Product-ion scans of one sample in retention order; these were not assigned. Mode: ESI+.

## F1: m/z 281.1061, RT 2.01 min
masses = [281.110, 151.032, 150.036, 149.032, 136.065, 132.090, 123.076, 120.085, 119.053, 106.041, 97.043, 94.980, 93.079, 88.023, 79.034, 78.018, 76.020, 72.046, 70.030, 59.049, 57.073, 43.017];
heights = [16, 24, 32, 16, 97, 8, 8, 100, 8, 8, 8, 8, 8, 64, 8, 8, 8, 8, 16, 16, 8, 8];

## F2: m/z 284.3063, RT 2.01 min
masses = [266.293, 221.073, 211.079, 177.067, 166.095, 164.062, 155.085, 152.060, 136.065, 133.094, 115.060, 105.035, 102.066, 99.044, 97.990, 96.052, 89.059, 73.029, 69.070, 57.073, 45.033, 44.050];
heights = [48, 10, 10, 5, 5, 5, 5, 10, 100, 5, 5, 5, 5, 5, 5, 5, 5, 10, 5, 10, 10, 5];

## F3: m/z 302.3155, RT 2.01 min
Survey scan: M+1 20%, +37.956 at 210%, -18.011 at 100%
masses = [284.311, 266.259, 264.247, 254.300, 212.091, 169.024, 136.067, 135.114, 109.052, 106.063, 95.085, 83.088, 81.073, 79.032, 71.084, 69.071, 67.057, 60.045, 59.064, 57.073, 56.049, 55.052];
heights = [50, 50, 50, 75, 25, 25, 50, 25, 25, 25, 25, 50, 50, 25, 25, 25, 50, 100, 25, 25, 25, 25];

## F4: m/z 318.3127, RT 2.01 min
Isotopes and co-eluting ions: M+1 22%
masses = [300.320, 282.296, 252.289, 226.224, 212.242, 148.090, 109.103, 107.087, 104.098, 95.087, 91.058, 87.092, 86.099, 85.104, 84.081, 83.086, 81.078, 74.065, 69.074, 67.055, 60.045, 58.065];
heights = [9, 19, 9, 24, 9, 9, 5, 5, 5, 5, 14, 5, 5, 5, 5, 5, 5, 5, 9, 5, 100, 9];

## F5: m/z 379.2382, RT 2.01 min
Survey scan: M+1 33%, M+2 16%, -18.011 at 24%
masses = [379.233, 319.210, 259.193, 213.111, 192.092, 184.813, 183.107, 180.113, 172.137, 157.192, 136.067, 128.144, 127.066, 120.084, 119.036, 112.118, 105.063, 93.108, 85.101, 83.087, 81.070, 60.047];
heights = [11, 21, 11, 5, 5, 5, 5, 11, 100, 5, 80, 11, 5, 11, 5, 5, 5, 5, 11, 5, 5, 5];

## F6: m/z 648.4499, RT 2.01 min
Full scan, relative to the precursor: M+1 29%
masses = [648.459, 631.392, 537.681, 507.476, 398.333, 303.884, 279.174, 265.159, 252.834, 250.994, 241.247, 190.863, 184.079, 177.116, 175.870, 172.140, 168.179, 161.118, 117.090, 104.105, 99.044, 68.988];
heights = [27, 7, 7, 7, 7, 4, 4, 4, 4, 4, 4, 4, 100, 4, 4, 7, 4, 4, 7, 4, 4, 4];

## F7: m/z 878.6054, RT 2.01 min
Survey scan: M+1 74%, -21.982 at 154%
masses = [878.601, 860.574, 780.597, 754.577, 650.494, 637.555, 632.490, 620.425, 603.536, 541.200, 532.156, 487.829, 484.127, 469.498, 447.787, 300.939, 294.204, 282.171, 248.799, 184.075, 157.053, 86.100];
heights = [100, 9, 9, 14, 14, 5, 5, 5, 5, 5, 5, 5, 5, 5, 5, 5, 5, 5, 5, 48, 5, 5];

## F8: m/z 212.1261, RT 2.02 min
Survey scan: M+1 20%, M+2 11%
masses = [212.128, 195.100, 152.041, 142.153, 137.037, 135.942, 134.027, 133.911, 133.031, 132.879, 131.970, 125.074, 119.065, 108.018, 94.075, 92.052, 77.043, 71.086, 70.069, 55.066, 46.076, 45.037];
heights = [17, 17, 9, 9, 7, 7, 9, 7, 7, 7, 7, 17, 100, 9, 26, 26, 26, 9, 17, 9, 9, 9];

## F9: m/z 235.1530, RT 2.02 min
masses = [173.995, 162.063, 156.075, 155.064, 144.922, 138.094, 136.039, 134.067, 133.106, 128.066, 125.077, 121.065, 119.065, 115.060, 112.050, 101.042, 100.038, 70.070, 58.010, 57.070, 55.056, 43.018];
heights = [33, 33, 100, 33, 33, 33, 33, 33, 33, 33, 33, 33, 67, 33, 67, 33, 33, 100, 33, 67, 33, 33];

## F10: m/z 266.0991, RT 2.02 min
masses = [266.099, 178.080, 148.066, 137.075, 136.063, 131.039, 119.039, 103.042, 101.064, 100.078, 75.046, 73.031, 57.036, 45.036];
heights = [11, 1, 1, 1, 100, 3, 3, 2, 2, 1, 1, 1, 1, 3];

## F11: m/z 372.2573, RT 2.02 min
masses = [372.262, 355.132, 312.335, 299.145, 294.166, 266.096, 246.077, 244.291, 243.145, 242.755, 241.151, 240.909, 179.049, 163.032, 154.975, 136.067, 130.065, 129.061, 112.048, 83.047, 77.913, 72.079];
heights = [40, 7, 7, 7, 7, 15, 6, 7, 6, 6, 6, 6, 7, 7, 7, 100, 7, 15, 7, 7, 7, 7];

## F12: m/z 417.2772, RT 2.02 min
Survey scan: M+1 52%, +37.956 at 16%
masses = [254.986, 249.178, 248.179, 247.174, 219.023, 201.011, 171.834, 171.115, 170.109, 169.102, 167.866, 161.069, 148.950, 143.118, 134.092, 129.058, 112.053, 110.943, 101.060, 87.100, 70.071, 59.038];
heights = [25, 25, 25, 25, 25, 25, 25, 25, 50, 100, 25, 25, 25, 25, 25, 25, 25, 25, 25, 25, 25, 25];

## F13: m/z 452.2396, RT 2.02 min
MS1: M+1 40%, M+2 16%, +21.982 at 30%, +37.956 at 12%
masses = [388.036, 311.280, 303.132, 279.169, 264.188, 262.131, 252.135, 252.023, 233.182, 174.062, 146.067, 145.132, 136.068, 132.104, 123.109, 120.084, 104.053, 103.058, 98.064, 89.062, 86.100, 60.973];
heights = [3, 3, 3, 14, 3, 3, 3, 3, 5, 5, 8, 5, 5, 5, 3, 100, 3, 3, 3, 3, 11, 3];

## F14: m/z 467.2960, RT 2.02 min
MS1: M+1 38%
masses = [449.293, 313.287, 240.052, 239.232, 228.171, 223.146, 184.071, 161.105, 155.010, 146.888, 120.088, 110.077, 109.109, 105.889, 101.081, 97.106, 96.086, 95.087, 87.001, 86.115, 81.073, 59.047];
heights = [40, 100, 20, 20, 20, 20, 20, 20, 20, 20, 20, 20, 20, 40, 20, 20, 20, 20, 20, 20, 20, 20];

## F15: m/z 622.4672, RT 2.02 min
masses = [604.365, 481.344, 456.351, 455.913, 452.968, 407.208, 406.004, 405.053, 404.002, 394.432, 393.701, 392.269, 387.026, 332.800, 332.116, 313.284, 285.355, 221.150, 194.990, 184.077, 67.057, 40.048];
heights = [9, 9, 7, 7, 7, 7, 7, 7, 7, 7, 7, 7, 9, 9, 9, 17, 9, 9, 9, 100, 9, 9];

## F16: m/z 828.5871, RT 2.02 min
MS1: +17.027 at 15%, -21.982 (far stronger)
masses = [828.591, 769.520, 730.569, 688.029, 687.586, 662.557, 658.392, 645.553, 528.049, 519.577, 456.312, 328.364, 327.054, 315.350, 276.950, 226.774, 206.007, 184.079, 165.974, 144.172, 94.111, 86.099];
heights = [100, 10, 7, 3, 7, 3, 3, 7, 3, 3, 3, 3, 3, 3, 3, 3, 3, 20, 3, 3, 3, 3];

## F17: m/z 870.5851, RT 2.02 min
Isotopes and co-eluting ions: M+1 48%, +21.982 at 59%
masses = [870.580, 828.583, 811.532, 769.509, 727.533, 713.118, 687.542, 663.432, 646.446, 602.111, 591.232, 525.137, 473.444, 468.774, 391.290, 318.670, 211.851, 203.001, 198.944, 184.086, 167.158, 55.025];
heights = [88, 100, 29, 29, 14, 14, 14, 14, 14, 14, 14, 14, 14, 14, 14, 14, 14, 14, 14, 14, 14, 14];

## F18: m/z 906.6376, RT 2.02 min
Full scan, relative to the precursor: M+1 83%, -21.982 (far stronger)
masses = [906.627, 888.531, 870.600, 847.579, 808.624, 783.261, 782.581, 760.611, 663.476, 645.296, 617.754, 573.102, 547.732, 490.278, 462.756, 438.292, 437.430, 429.105, 355.087, 314.235, 184.079, 153.087];
heights = [100, 11, 16, 11, 11, 11, 11, 11, 5, 5, 5, 5, 5, 5, 5, 5, 5, 5, 5, 5, 11, 5];

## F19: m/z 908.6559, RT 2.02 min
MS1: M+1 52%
masses = [908.664, 906.644, 847.550, 810.543, 784.587, 727.518, 726.522, 723.729, 592.385, 486.256, 483.063, 464.109, 426.506, 340.673, 336.041, 301.192, 202.882, 184.079, 179.049, 168.119, 86.097, 79.054];
heights = [100, 11, 3, 1, 1, 1, 1, 1, 1, 1, 1, 1, 1, 1, 1, 1, 1, 36, 1, 1, 1, 1];

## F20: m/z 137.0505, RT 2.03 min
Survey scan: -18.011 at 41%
masses = [137.053, 122.051, 121.079, 120.039, 119.039, 110.040, 109.012, 108.861, 107.053, 95.042, 94.070, 93.035, 91.901, 82.040, 79.875, 78.016, 68.031, 65.018, 43.033, 42.037, 40.951, 40.021];
heights = [30, 15, 15, 100, 30, 15, 30, 15, 15, 15, 30, 30, 15, 30, 15, 15, 15, 15, 13, 13, 13, 13];

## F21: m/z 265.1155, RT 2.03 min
masses = [251.999, 237.992, 223.984, 198.794, 196.969, 190.058, 178.093, 176.032, 163.078, 157.802, 149.884, 149.085, 148.014, 137.070, 136.065, 131.055, 120.038, 119.039, 112.014, 93.008, 69.074, 56.048];
heights = [13, 13, 100, 7, 26, 7, 7, 7, 7, 7, 7, 13, 7, 7, 92, 7, 13, 13, 7, 7, 7, 7];

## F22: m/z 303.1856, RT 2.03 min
masses = [285.115, 242.099, 171.098, 142.158, 141.071, 136.075, 130.053, 122.063, 116.052, 113.052, 109.071, 100.089, 94.061, 87.935, 83.086, 81.069, 71.080, 63.033, 60.050, 59.061, 58.073, 53.025];
heights = [100, 100, 100, 50, 50, 50, 50, 50, 50, 50, 50, 50, 50, 50, 100, 50, 50, 50, 50, 100, 50, 50];

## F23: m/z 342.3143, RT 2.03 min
masses = [333.361, 324.309, 324.180, 306.289, 285.103, 282.286, 282.076, 248.856, 230.051, 222.060, 219.017, 214.910, 214.270, 200.161, 166.806, 142.166, 103.870, 99.060, 95.090, 89.063, 87.049, 74.064];
heights = [5, 5, 5, 10, 5, 100, 5, 5, 5, 5, 4, 4, 5, 5, 5, 5, 5, 15, 5, 5, 5, 5];

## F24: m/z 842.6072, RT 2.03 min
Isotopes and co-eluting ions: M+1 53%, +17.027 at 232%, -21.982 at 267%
masses = [842.602, 824.619, 701.586, 683.468, 578.203, 529.313, 478.078, 466.242, 462.490, 460.353, 357.301, 319.318, 312.665, 282.289, 185.833, 184.082, 133.093, 131.984, 129.091, 77.993, 73.011, 62.061];
heights = [100, 30, 93, 15, 15, 15, 15, 15, 15, 15, 15, 15, 15, 30, 15, 30, 15, 15, 15, 15, 15, 15];

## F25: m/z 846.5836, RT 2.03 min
masses = [842.614, 787.506, 705.594, 701.568, 503.456, 494.331, 477.891, 418.907, 374.429, 352.712, 331.788, 310.688, 305.114, 283.698, 256.850, 211.222, 205.898, 184.966, 184.080, 162.964, 98.068, 42.044];
heights = [51, 40, 20, 40, 10, 10, 10, 10, 10, 10, 10, 10, 10, 10, 10, 10, 10, 10, 100, 10, 10, 10];

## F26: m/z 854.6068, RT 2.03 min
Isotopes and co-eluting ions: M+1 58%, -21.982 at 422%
masses = [854.606, 851.982, 846.617, 836.575, 795.517, 753.553, 752.539, 713.568, 671.518, 457.562, 416.311, 322.389, 304.018, 262.040, 239.741, 184.079, 177.115, 125.007, 110.924, 104.115, 86.106, 79.076];
heights = [100, 2, 4, 2, 4, 2, 2, 2, 2, 1, 1, 2, 1, 1, 1, 29, 2, 2, 1, 1, 1, 1];

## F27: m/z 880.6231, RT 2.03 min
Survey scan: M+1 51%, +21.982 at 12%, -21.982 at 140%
masses = [880.626, 854.614, 795.509, 756.562, 741.550, 728.519, 680.393, 671.529, 627.347, 590.361, 581.943, 579.979, 579.518, 550.363, 541.801, 510.471, 295.297, 218.101, 215.863, 184.080, 163.826, 86.098];
heights = [59, 100, 5, 8, 3, 3, 3, 8, 3, 3, 3, 3, 3, 3, 3, 3, 3, 3, 3, 28, 3, 3];

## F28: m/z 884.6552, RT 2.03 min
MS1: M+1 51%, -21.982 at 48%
masses = [884.655, 881.949, 880.614, 825.596, 799.593, 726.529, 515.194, 262.056, 185.077, 184.082, 125.840];
heights = [100, 1, 2, 1, 1, 1, 1, 1, 1, 26, 1];

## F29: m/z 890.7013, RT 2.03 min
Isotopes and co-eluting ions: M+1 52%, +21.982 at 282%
masses = [890.710, 884.655, 825.564, 805.589, 754.553, 705.915, 698.964, 698.482, 605.077, 599.496, 471.418, 321.015, 291.923, 282.955, 277.902, 263.001, 203.895, 184.079, 134.155, 104.110, 87.064, 47.978];
heights = [29, 100, 3, 5, 2, 2, 2, 2, 2, 2, 2, 2, 2, 2, 2, 2, 2, 17, 2, 2, 2, 2];

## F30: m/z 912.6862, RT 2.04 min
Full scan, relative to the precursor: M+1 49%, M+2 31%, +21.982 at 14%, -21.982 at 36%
masses = [912.675, 890.710, 890.488, 775.543, 771.146, 754.545, 750.744, 730.557, 726.502, 629.228, 610.565, 596.963, 590.412, 379.178, 341.023, 316.271, 236.838, 186.092, 185.081, 184.082, 147.968, 86.101];
heights = [100, 22, 8, 4, 4, 4, 4, 4, 4, 4, 4, 4, 4, 4, 4, 4, 4, 4, 8, 32, 4, 8];

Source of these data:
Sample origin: Homo sapiens
Mass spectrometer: ABI Sciex 6600 TripleTOF
Strain: MCF-7
Material: breast cancer cells
Genotype: YEATS4 knockdown
Run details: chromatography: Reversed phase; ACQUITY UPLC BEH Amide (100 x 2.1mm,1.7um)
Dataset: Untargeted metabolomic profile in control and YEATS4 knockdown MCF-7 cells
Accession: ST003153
